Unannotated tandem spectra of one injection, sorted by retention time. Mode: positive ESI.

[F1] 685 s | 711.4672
(99.077 3); (115.072 3); (117.088 5); (175.129 8); (186.119 3);
(347.198 3); (380.238 3); (389.243 5); (405.235 4); (409.257 4);
(417.253 4); (433.267 3); (438.278 4); (446.276 3); (447.284 7);
(463.276 3); (467.298 5); (475.298 3); (496.322 3); (504.317 5);
(505.321 5); (521.317 3); (549.346 3); (563.362 4); (621.403 3);
(679.444 4); (695.437 3); (711.466 100)

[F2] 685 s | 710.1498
(99.077 59); (117.087 47); (157.118 54); (175.129 84); (186.121 81);
(233.170 73); (347.198 44); (380.235 43); (388.234 58); (389.245 51);
(405.236 44); (409.260 86); (417.260 53); (419.254 63); (438.278 91);
(446.279 55); (447.284 100); (453.286 49); (463.278 59); (475.297 55);
(504.320 47); (505.324 74); (563.366 56); (579.361 48); (679.447 79);
(695.442 75); (707.126 97); (707.448 54)

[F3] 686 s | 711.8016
(99.079 2); (115.071 2); (117.089 6); (175.130 3); (186.120 3);
(233.171 2); (388.237 3); (389.240 3); (402.252 2); (409.262 2);
(417.255 3); (438.279 3); (446.278 4); (446.781 2); (447.278 3);
(463.273 2); (467.299 2); (475.300 3); (504.319 2); (505.317 2);
(533.340 2); (563.360 3); (621.398 3); (637.398 3); (679.448 3);
(695.434 2); (696.445 2); (711.802 100)

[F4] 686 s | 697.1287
(108.083 2); (117.088 4); (158.960 4); (172.106 4); (175.130 3);
(201.124 3); (226.949 4); (233.170 3); (313.190 3); (361.213 3);
(380.238 2); (389.243 4); (395.240 3); (409.764 5); (424.261 4);
(482.298 3); (496.826 4); (505.329 4); (511.325 4); (511.830 5);
(563.360 2); (569.365 3); (621.404 4); (622.409 3); (651.415 3);
(679.441 4); (680.448 3); (697.125 100)

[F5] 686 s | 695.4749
(99.079 25); (117.088 25); (157.121 32); (158.959 28); (175.130 27);
(226.946 31); (233.168 21); (366.225 25); (389.244 29); (395.242 19);
(419.254 25); (438.276 34); (447.283 34); (453.285 22); (467.303 22);
(477.292 22); (482.303 24); (496.320 22); (505.331 31); (511.324 31);
(648.090 27); (651.416 33); (677.450 19); (679.446 36); (680.452 30);
(692.119 39); (692.452 100); (692.785 51)

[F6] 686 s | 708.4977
(115.071 39); (117.088 85); (175.130 47); (186.121 49); (313.194 35);
(347.197 31); (361.211 35); (388.231 34); (389.243 53); (405.238 52);
(409.261 42); (417.255 100); (417.758 44); (446.274 65); (446.780 41);
(447.287 57); (463.279 36); (475.296 35); (504.323 52); (505.327 68);
(521.319 34); (533.338 33); (563.358 66); (607.389 34); (621.405 63);
(637.399 46); (679.440 63); (695.442 32)

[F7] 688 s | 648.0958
(117.089 4); (157.101 2); (175.129 4); (186.120 2); (233.167 2);
(313.192 3); (380.238 4); (389.242 6); (409.258 6); (409.758 2);
(438.279 5); (438.782 3); (447.284 8); (448.282 2); (467.298 5);
(467.802 3); (496.322 3); (496.823 2); (505.323 7); (525.337 2);
(563.363 4); (564.365 2); (621.403 6); (622.407 2); (645.414 2);
(645.666 3); (645.911 2); (648.093 100)

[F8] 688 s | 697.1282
(87.040 2); (99.079 2); (117.088 2); (172.103 2); (175.132 3);
(233.167 2); (361.208 2); (389.240 3); (395.242 3); (409.255 3);
(419.251 4); (424.266 3); (447.285 4); (453.790 2); (467.295 3);
(477.290 3); (482.303 2); (482.808 3); (496.320 3); (496.824 3);
(505.328 2); (511.325 2); (563.362 4); (621.407 5); (677.442 2);
(679.437 2); (680.446 2); (697.126 100)

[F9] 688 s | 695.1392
(117.088 63); (172.105 41); (175.130 80); (233.170 59); (351.215 39);
(380.240 44); (389.243 58); (395.243 80); (395.749 38); (409.253 37);
(419.252 53); (424.264 61); (438.281 64); (438.786 43); (447.285 100);
(453.283 50); (467.296 39); (477.295 47); (482.315 41); (505.324 93);
(535.331 49); (563.363 46); (621.407 51); (651.413 52); (679.447 71);
(692.117 54); (692.455 70); (692.793 56)

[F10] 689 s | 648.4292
(117.089 4); (175.129 3); (313.194 2); (331.204 2); (351.220 2);
(380.236 4); (380.739 2); (389.242 5); (390.247 2); (409.260 5);
(409.757 2); (438.279 3); (447.283 6); (467.301 4); (467.799 3);
(496.325 2); (496.821 2); (505.322 6); (506.327 2); (525.343 2);
(525.839 2); (563.361 4); (621.406 5); (622.411 2); (645.409 3);
(645.666 2); (645.913 3); (648.429 100)

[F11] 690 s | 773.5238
(87.042 39); (99.078 46); (115.072 37); (117.086 80); (133.083 51);
(151.084 47); (157.120 69); (158.127 33); (158.960 55); (175.129 58);
(226.945 65); (233.169 38); (381.232 44); (432.264 52); (460.290 40);
(461.279 37); (482.302 42); (483.303 35); (504.317 34); (505.319 50);
(541.334 50); (621.395 35); (695.440 41); (737.490 51); (738.497 35);
(770.176 100); (770.505 73); (770.862 36)

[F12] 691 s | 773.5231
(87.042 61); (115.074 56); (117.088 95); (175.131 66); (226.948 63);
(233.168 49); (371.233 46); (375.224 47); (395.244 40); (396.243 43);
(425.248 67); (431.280 39); (438.283 38); (447.283 48); (454.274 44);
(461.288 51); (468.291 58); (489.306 42); (518.324 39); (599.380 39);
(621.412 66); (679.439 41); (723.474 40); (769.496 38); (769.835 38);
(770.171 79); (770.505 100); (770.850 63)

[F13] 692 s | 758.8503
(99.078 31); (115.072 28); (117.089 86); (157.121 56); (175.130 57);
(226.951 30); (233.170 53); (366.221 33); (389.247 29); (402.248 28);
(419.252 38); (432.261 38); (461.293 38); (468.281 38); (505.328 29);
(598.391 30); (605.388 29); (637.404 33); (693.441 28); (709.457 28);
(711.796 49); (715.218 28); (753.480 31); (755.485 100); (755.829 93);
(756.162 62); (756.487 80); (756.840 28)

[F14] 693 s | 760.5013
(87.041 3); (99.079 4); (117.088 6); (133.083 4); (157.120 5);
(175.131 5); (179.114 3); (216.919 3); (233.170 4); (438.275 3);
(446.272 3); (447.282 3); (460.294 3); (461.287 3); (475.306 3);
(489.821 3); (497.312 3); (511.326 3); (548.344 3); (563.362 3);
(621.411 3); (665.425 3); (679.460 5); (697.129 3); (711.458 3);
(711.802 3); (753.481 3); (760.500 100)

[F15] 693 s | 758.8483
(115.072 46); (117.088 69); (133.082 86); (147.098 44); (157.101 81);
(175.128 100); (226.947 74); (374.223 54); (389.240 64); (402.256 79);
(419.254 50); (446.272 43); (460.288 63); (461.280 53); (475.297 43);
(482.304 48); (490.309 45); (540.849 48); (563.370 52); (621.407 43);
(679.447 51); (711.479 65); (723.460 59); (737.482 58); (755.501 65);
(755.836 95); (756.481 84); (756.978 55)

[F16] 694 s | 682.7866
(117.089 8); (157.121 6); (158.963 4); (179.112 4); (215.141 4);
(226.946 7); (233.175 4); (373.231 4); (380.238 7); (408.255 5);
(431.266 6); (431.778 4); (433.272 7); (438.279 5); (447.283 7);
(460.297 4); (467.309 4); (489.311 4); (491.309 5); (505.326 4);
(518.332 4); (549.345 4); (607.389 7); (621.405 6); (665.431 4);
(679.450 6); (680.452 4); (682.786 100)

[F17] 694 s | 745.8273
(99.081 3); (115.073 5); (117.088 7); (133.084 5); (175.130 4);
(226.947 4); (347.199 3); (361.212 3); (409.255 3); (410.250 5);
(431.274 4); (438.279 3); (439.261 4); (453.288 5); (477.289 5);
(482.310 4); (497.304 5); (504.309 3); (511.328 6); (563.363 3);
(651.413 3); (665.433 3); (679.447 3); (681.435 3); (697.131 5);
(697.463 9); (737.483 3); (745.826 100)

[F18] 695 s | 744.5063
(87.042 27); (99.076 35); (115.072 26); (117.089 56); (157.119 27);
(158.961 22); (233.169 25); (361.209 20); (375.229 25); (409.263 22);
(424.263 25); (482.308 21); (491.304 21); (497.312 21); (547.348 24);
(555.364 20); (579.370 20); (607.389 20); (621.410 23); (681.428 20);
(696.792 28); (697.132 30); (697.450 25); (726.147 20); (740.820 36);
(741.155 100); (741.489 84); (741.827 30)

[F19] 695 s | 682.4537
(115.072 2); (117.089 4); (157.122 3); (158.962 2); (175.129 2);
(186.122 2); (233.170 3); (344.209 3); (373.231 3); (389.247 3);
(402.254 4); (409.263 3); (431.273 5); (438.285 2); (447.283 4);
(460.290 2); (467.298 3); (491.310 3); (496.830 2); (505.323 3);
(518.331 3); (549.352 3); (563.364 3); (621.407 4); (665.431 4);
(679.452 7); (680.441 3); (682.451 100)

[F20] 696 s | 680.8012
(81.030 49); (99.078 61); (117.089 90); (158.960 66); (175.130 85);
(375.228 73); (380.236 50); (389.243 73); (402.245 50); (409.262 81);
(431.271 87); (433.266 84); (438.279 64); (447.286 67); (460.295 54);
(467.301 66); (489.314 74); (491.306 51); (505.323 100); (506.338 51);
(518.334 51); (525.334 65); (549.351 67); (563.368 50); (607.387 51);
(621.406 98); (665.432 91); (677.441 54)

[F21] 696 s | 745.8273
(87.043 2); (99.078 4); (117.090 6); (175.128 4); (179.116 2);
(381.232 3); (389.240 3); (391.226 2); (438.283 3); (439.265 3);
(446.275 2); (447.281 2); (449.266 4); (453.286 2); (468.296 2);
(482.309 2); (496.323 3); (497.310 3); (518.331 2); (526.324 2);
(555.349 2); (665.436 2); (681.428 2); (695.448 2); (697.130 3);
(697.455 2); (737.491 4); (745.825 100)

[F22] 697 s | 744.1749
(117.089 63); (157.119 46); (175.130 57); (177.106 41); (226.947 40);
(359.218 43); (381.227 62); (389.241 46); (424.272 49); (439.273 51);
(447.285 50); (468.295 45); (475.801 40); (489.315 39); (491.309 51);
(497.313 48); (505.329 51); (518.330 41); (526.327 60); (563.363 40);
(593.377 39); (621.407 54); (696.796 44); (697.127 57); (723.468 46);
(740.818 100); (741.148 52); (741.484 40)

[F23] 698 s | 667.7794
(90.976 3); (115.074 3); (117.087 5); (158.962 5); (162.995 4);
(175.129 3); (186.119 4); (226.949 12); (233.172 3); (313.194 3);
(371.233 3); (380.241 2); (389.246 6); (409.260 5); (438.281 6);
(438.782 4); (447.285 6); (467.299 5); (467.806 4); (496.827 3);
(505.332 5); (525.342 4); (554.362 4); (563.372 6); (621.409 5);
(648.109 3); (648.434 7); (667.778 100)

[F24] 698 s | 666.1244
(87.043 25); (90.974 25); (117.089 72); (158.960 42); (175.129 42);
(186.120 22); (226.949 91); (313.196 28); (351.218 24); (380.241 36);
(389.247 43); (409.266 34); (409.765 30); (438.279 23); (438.785 27);
(447.284 45); (467.298 37); (467.806 32); (496.320 52); (505.316 24);
(563.367 23); (621.406 40); (662.772 72); (663.103 100); (663.435 70);
(663.779 39); (664.107 31); (664.417 25)

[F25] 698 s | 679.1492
(117.088 67); (157.119 54); (175.130 67); (186.121 54); (233.170 64);
(313.189 43); (373.232 65); (375.227 57); (380.241 72); (380.740 45);
(389.242 79); (409.260 48); (409.758 51); (431.276 74); (433.272 100);
(434.275 42); (438.280 92); (447.284 71); (460.294 85); (489.311 68);
(505.329 56); (525.345 45); (549.357 58); (563.366 57); (607.387 49);
(621.404 79); (665.436 67); (677.431 89)

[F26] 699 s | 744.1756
(81.029 46); (115.073 58); (117.089 100); (157.102 67); (157.122 52);
(175.129 98); (215.143 46); (233.170 66); (409.264 67); (410.250 48);
(438.277 66); (439.272 78); (447.285 49); (449.262 59); (467.304 50);
(468.291 52); (475.295 42); (477.293 49); (497.308 52); (497.816 45);
(505.328 59); (526.330 53); (621.401 43); (679.452 44); (696.791 42);
(737.488 55); (740.822 55); (741.156 86)

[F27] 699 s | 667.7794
(90.974 4); (117.089 3); (158.961 6); (175.130 4); (186.121 4);
(226.947 9); (331.203 3); (342.214 2); (351.223 3); (380.238 4);
(389.244 4); (409.258 5); (409.768 2); (429.286 2); (438.284 4);
(438.786 2); (445.270 2); (447.284 6); (467.305 3); (505.325 4);
(525.341 3); (525.848 4); (563.363 4); (564.371 2); (621.413 6);
(648.104 3); (648.428 2); (667.779 100)

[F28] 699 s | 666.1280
(87.043 35); (90.975 26); (115.073 28); (117.089 32); (157.119 42);
(158.962 52); (175.131 56); (215.142 22); (226.948 100); (331.202 27);
(371.233 33); (380.242 48); (389.245 54); (409.259 49); (429.277 23);
(438.275 46); (447.285 87); (467.303 48); (467.800 23); (496.316 25);
(505.323 78); (525.338 35); (563.370 50); (621.406 87); (662.771 72);
(663.107 67); (663.429 51); (663.775 33)

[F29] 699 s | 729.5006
(99.078 24); (117.090 28); (133.081 40); (157.122 21); (158.962 22);
(175.129 53); (226.947 47); (233.169 45); (380.236 21); (389.247 22);
(424.264 22); (438.279 21); (446.279 27); (447.279 21); (467.297 30);
(475.305 21); (505.323 26); (562.362 21); (593.379 21); (621.409 22);
(679.454 33); (682.456 37); (726.141 40); (726.481 100); (726.812 70);
(727.150 32); (727.475 41); (727.963 38)

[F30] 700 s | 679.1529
(99.079 41); (117.089 100); (157.119 70); (175.130 53); (179.114 38);
(233.171 40); (351.221 38); (371.236 54); (373.233 48); (375.228 45);
(389.248 60); (409.262 42); (431.268 82); (433.270 87); (438.280 62);
(447.284 67); (460.292 62); (467.304 56); (489.307 45); (491.309 59);
(505.324 86); (518.338 42); (549.351 63); (563.369 52); (607.393 96);
(621.410 55); (665.436 47); (677.399 55)

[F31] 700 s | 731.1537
(99.078 4); (117.090 5); (157.121 4); (158.961 2); (226.950 8);
(359.218 3); (409.259 4); (417.261 5); (419.256 4); (433.276 3);
(438.281 4); (446.279 3); (447.283 6); (463.294 4); (475.294 3);
(504.325 3); (505.328 4); (518.333 3); (533.344 3); (563.370 5);
(621.409 3); (637.408 3); (679.450 4); (682.125 4); (682.456 2);
(695.431 3); (727.955 3); (731.151 100)

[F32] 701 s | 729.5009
(90.974 33); (99.078 33); (117.090 80); (157.120 37); (226.947 70);
(313.196 35); (389.242 44); (405.235 48); (409.763 30); (417.259 33);
(438.279 30); (447.283 52); (467.306 36); (475.302 46); (504.320 39);
(505.330 42); (533.335 33); (562.365 31); (621.417 40); (679.444 50);
(682.117 37); (682.793 35); (695.441 40); (726.147 61); (726.489 100);
(726.817 50); (727.160 35); (727.955 39)

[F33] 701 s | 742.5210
(99.080 69); (117.089 77); (158.092 39); (175.132 59); (233.173 40);
(351.217 41); (381.227 44); (389.242 43); (395.238 39); (409.261 55);
(410.252 39); (410.754 45); (438.273 48); (439.275 60); (446.274 42);
(447.283 100); (467.310 48); (468.290 82); (496.325 49); (497.311 60);
(505.330 72); (507.304 48); (554.869 39); (563.362 58); (679.449 65);
(737.497 43); (740.471 41); (740.820 59)

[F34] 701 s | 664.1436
(90.976 26); (115.074 25); (117.088 56); (157.119 26); (158.962 65);
(175.129 43); (186.122 45); (226.948 70); (233.169 39); (313.194 45);
(351.223 31); (380.242 46); (380.745 36); (389.246 52); (409.258 71);
(429.273 29); (438.285 68); (447.285 100); (467.299 53); (467.807 42);
(496.320 53); (505.326 80); (525.340 49); (554.362 25); (563.365 62);
(564.374 26); (621.410 49); (622.417 24)

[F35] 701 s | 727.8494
(89.058 45); (117.088 46); (133.084 59); (175.131 88); (216.922 38);
(226.950 100); (233.176 48); (347.198 45); (366.223 45); (389.243 68);
(409.264 70); (417.258 40); (433.270 34); (438.275 36); (446.279 41);
(447.288 74); (463.278 36); (475.296 72); (477.289 37); (496.321 37);
(505.325 41); (533.350 43); (563.366 45); (621.409 36); (679.454 36);
(682.457 54); (695.436 36); (726.151 73)

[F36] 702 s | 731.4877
(117.090 5); (133.082 4); (157.120 4); (158.962 3); (175.131 4);
(186.122 3); (226.949 9); (233.172 3); (347.202 3); (388.244 4);
(389.248 3); (417.259 3); (424.271 3); (438.282 4); (446.279 7);
(447.285 4); (463.283 4); (467.300 4); (475.296 7); (505.327 4);
(525.342 3); (563.369 4); (591.385 3); (621.403 3); (679.446 4);
(682.463 4); (682.803 3); (731.488 100)

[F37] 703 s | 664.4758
(117.088 69); (157.101 34); (158.961 37); (175.131 39); (186.121 47);
(226.947 60); (233.172 24); (313.192 30); (331.203 23); (351.720 30);
(380.239 49); (380.744 25); (389.246 72); (409.259 43); (409.762 28);
(438.284 74); (447.287 100); (467.302 56); (467.805 32); (496.321 35);
(505.322 64); (506.325 23); (525.341 28); (525.843 25); (563.365 65);
(621.408 72); (622.410 33); (661.441 23)

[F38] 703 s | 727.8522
(87.043 37); (115.071 42); (117.089 82); (157.104 44); (175.131 60);
(186.122 45); (216.919 36); (226.949 54); (233.172 46); (388.239 48);
(389.246 62); (405.241 35); (409.265 44); (417.265 49); (438.288 54);
(446.272 51); (447.288 100); (453.281 44); (463.281 45); (477.292 39);
(482.317 40); (496.322 40); (505.323 54); (563.366 56); (591.375 39);
(621.409 44); (695.442 61); (726.147 79)

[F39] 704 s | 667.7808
(117.089 4); (157.100 2); (158.961 2); (175.131 3); (186.122 4);
(226.949 4); (313.194 2); (351.219 3); (371.237 2); (380.240 4);
(389.246 5); (409.262 6); (409.761 2); (438.283 4); (438.783 2);
(447.287 7); (467.301 6); (467.804 2); (496.320 3); (496.823 2);
(505.323 5); (506.326 2); (525.348 2); (554.371 3); (563.367 4);
(564.369 3); (621.408 5); (667.781 100)

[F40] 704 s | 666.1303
(87.043 28); (99.079 27); (115.075 25); (117.089 75); (158.963 43);
(175.132 33); (186.124 25); (226.950 78); (313.195 39); (351.223 32);
(371.237 26); (380.240 63); (380.745 32); (389.247 77); (409.262 73);
(409.768 35); (438.282 85); (438.783 54); (447.285 95); (448.291 24);
(467.306 55); (496.323 58); (505.328 100); (506.334 28); (525.347 33);
(563.366 69); (621.408 73); (622.413 30)

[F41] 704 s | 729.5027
(81.029 55); (99.078 52); (117.089 63); (157.120 58); (158.962 49);
(165.101 61); (215.144 60); (226.948 100); (233.173 56); (380.243 53);
(405.235 72); (409.266 62); (417.261 75); (446.278 70); (446.785 51);
(447.289 96); (463.278 58); (467.305 60); (475.298 56); (504.324 63);
(505.324 94); (563.367 70); (621.412 53); (679.453 58); (682.455 53);
(695.442 62); (726.143 54); (727.964 57)

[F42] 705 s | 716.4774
(117.089 6); (172.107 2); (186.124 4); (226.952 3); (313.195 3);
(366.231 3); (395.249 3); (419.258 4); (424.269 9); (438.292 3);
(447.283 3); (453.794 3); (467.301 2); (477.296 4); (482.302 3);
(482.814 3); (505.331 4); (511.318 3); (535.328 3); (651.412 4);
(667.443 3); (667.784 6); (668.115 3); (679.441 3); (680.451 3);
(709.461 3); (714.961 3); (716.479 100)

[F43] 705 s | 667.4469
(115.074 2); (117.090 4); (158.964 3); (175.130 4); (186.123 3);
(226.949 4); (233.171 2); (313.196 2); (351.223 3); (371.238 3);
(380.243 5); (380.746 3); (389.247 6); (409.261 6); (409.764 2);
(438.282 6); (438.783 3); (447.288 10); (467.303 6); (467.804 3);
(496.326 3); (505.325 8); (506.328 2); (525.345 3); (563.366 6);
(621.409 6); (622.411 2); (667.447 100)

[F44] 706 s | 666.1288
(117.090 65); (158.962 41); (175.131 52); (186.121 25); (226.949 78);
(233.174 37); (371.234 28); (380.240 61); (380.743 26); (389.246 60);
(409.261 72); (409.765 32); (429.277 26); (438.283 97); (438.784 31);
(447.286 100); (448.289 26); (467.304 81); (467.807 42); (496.324 62);
(505.327 93); (506.332 26); (525.347 47); (525.847 29); (554.368 26);
(563.367 54); (621.406 81); (622.407 27)

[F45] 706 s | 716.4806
(87.045 3); (117.090 4); (157.119 2); (175.131 3); (226.949 3);
(233.170 3); (380.242 3); (395.250 2); (419.265 3); (424.268 4);
(438.288 4); (453.286 6); (467.300 3); (477.296 3); (496.322 2);
(505.327 4); (506.331 3); (525.342 3); (563.372 2); (598.392 2);
(621.413 3); (651.420 2); (667.443 3); (667.779 3); (679.452 3);
(697.130 3); (709.459 3); (716.478 100)

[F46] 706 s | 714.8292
(117.090 90); (175.132 81); (186.124 50); (226.952 51); (351.224 43);
(366.221 40); (389.245 45); (395.248 59); (409.264 58); (419.257 54);
(424.269 57); (438.280 43); (447.293 60); (453.289 69); (453.781 38);
(467.301 71); (468.309 40); (540.354 53); (621.407 58); (651.417 45);
(667.444 59); (667.786 99); (668.112 59); (679.451 62); (709.464 50);
(711.473 53); (711.809 100); (712.141 71)

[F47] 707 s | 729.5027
(99.080 18); (117.089 22); (133.086 20); (157.119 19); (158.963 13);
(165.100 14); (175.130 24); (226.949 17); (233.171 21); (389.247 19);
(405.246 15); (409.260 14); (446.280 15); (447.289 12); (475.301 24);
(475.802 20); (505.331 16); (521.323 17); (562.368 16); (563.367 14);
(621.411 19); (637.410 15); (679.444 16); (685.426 100); (686.428 54);
(687.437 16); (727.471 15); (727.967 16)

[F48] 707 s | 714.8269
(99.080 67); (115.074 47); (117.090 100); (175.130 77); (233.169 52);
(361.214 48); (389.241 48); (409.266 62); (419.252 56); (424.263 74);
(438.278 56); (447.283 83); (453.286 71); (467.307 61); (477.301 66);
(482.306 49); (505.327 73); (511.333 73); (563.363 68); (593.375 67);
(621.414 69); (651.426 62); (667.452 71); (667.774 82); (679.443 58);
(709.463 87); (711.470 70); (711.804 78)

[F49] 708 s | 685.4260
(667.444 8); (682.121 59); (682.185 8); (682.455 100); (682.790 66);
(683.127 31); (683.453 10); (685.427 67)

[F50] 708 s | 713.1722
(117.088 100); (157.119 41); (158.962 64); (175.131 61); (233.173 35);
(371.240 32); (380.240 55); (395.251 87); (409.262 39); (438.280 78);
(447.292 58); (453.289 51); (453.794 35); (467.303 38); (482.302 50);
(496.320 51); (505.327 37); (511.329 47); (563.368 73); (593.383 39);
(608.391 33); (621.411 37); (651.422 55); (667.451 35); (667.785 69);
(679.446 66); (710.454 33); (711.473 67)

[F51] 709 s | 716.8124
(117.089 5); (175.131 4); (226.949 4); (361.216 4); (371.236 4);
(380.240 4); (389.247 5); (395.245 4); (409.260 4); (419.256 6);
(424.272 5); (438.283 6); (453.287 5); (453.789 3); (460.297 4);
(467.804 4); (477.292 4); (482.312 5); (496.822 3); (505.327 4);
(511.329 4); (535.335 4); (621.408 4); (651.418 5); (667.779 4);
(679.443 4); (709.461 4); (716.814 100)

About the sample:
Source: Rattus norvegicus
MS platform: impact
Run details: material: cecal content; method: C18 reversed-phase UHPLC, positive mode, Bruker maXis Impact
Tags: GNPS, Metabolomics
